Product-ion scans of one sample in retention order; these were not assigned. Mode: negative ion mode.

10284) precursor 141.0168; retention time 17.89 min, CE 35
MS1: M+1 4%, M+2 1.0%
- dominant [above 50% of base peak]: 59.0135

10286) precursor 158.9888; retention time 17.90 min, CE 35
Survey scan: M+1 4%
- dominant [above 50% of base peak]: 59.0135
- minor [4-15%]: 61.0176

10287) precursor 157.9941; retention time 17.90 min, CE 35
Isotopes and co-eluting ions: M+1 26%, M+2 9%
- dominant [above 50% of base peak]: 59.0135
- major [15-50%]: 60.0168

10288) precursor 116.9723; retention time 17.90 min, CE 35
- dominant [above 50% of base peak]: 59.0134; 73.0290
- major [15-50%]: 75.0083; 79.0834; 99.9252

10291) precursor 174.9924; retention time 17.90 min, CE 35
- dominant [above 50% of base peak]: 59.0134
- major [15-50%]: 70.2129; 72.7946; 92.8557; 98.7549; 112.1385; 115.2870; 122.2915; 131.3965; 161.7083

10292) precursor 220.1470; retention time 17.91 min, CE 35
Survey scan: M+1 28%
- dominant [above 50% of base peak]: 205.1225; 220.1463
- major [15-50%]: 59.0135; 69.0708; 148.0528

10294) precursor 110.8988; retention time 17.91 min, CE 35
- dominant [above 50% of base peak]: 54.7560; 60.0092; 60.3068; 63.0231; 74.1770; 82.4981; 89.4505

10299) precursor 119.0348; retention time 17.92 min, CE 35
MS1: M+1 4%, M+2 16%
- dominant [above 50% of base peak]: 59.0135

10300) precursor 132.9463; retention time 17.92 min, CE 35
- dominant [above 50% of base peak]: 59.0135
- major [15-50%]: 53.5296; 53.8495; 58.4209; 58.9920; 62.3939; 76.6730; 88.4734; 88.7303; 105.8471

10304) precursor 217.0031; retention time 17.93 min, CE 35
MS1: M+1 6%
- dominant [above 50% of base peak]: 59.0135
- major [15-50%]: 174.9924
- minor [4-15%]: 169.9549; 180.2326; 217.0029

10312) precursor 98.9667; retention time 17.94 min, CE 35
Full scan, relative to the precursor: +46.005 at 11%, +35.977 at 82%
- dominant [above 50% of base peak]: 60.9926
- major [15-50%]: 59.0134; 60.0615; 61.9770; 87.0042

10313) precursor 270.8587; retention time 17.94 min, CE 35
- dominant [above 50% of base peak]: 59.0134; 68.8938; 116.8609; 142.0115; 189.2289; 199.2360

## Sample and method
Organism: Vibrio cholerae
Acquired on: Thermo Fusion Orbitrap
Sample: strain: N16961 background; material: bacterial cells; method: hilic neg
Dataset: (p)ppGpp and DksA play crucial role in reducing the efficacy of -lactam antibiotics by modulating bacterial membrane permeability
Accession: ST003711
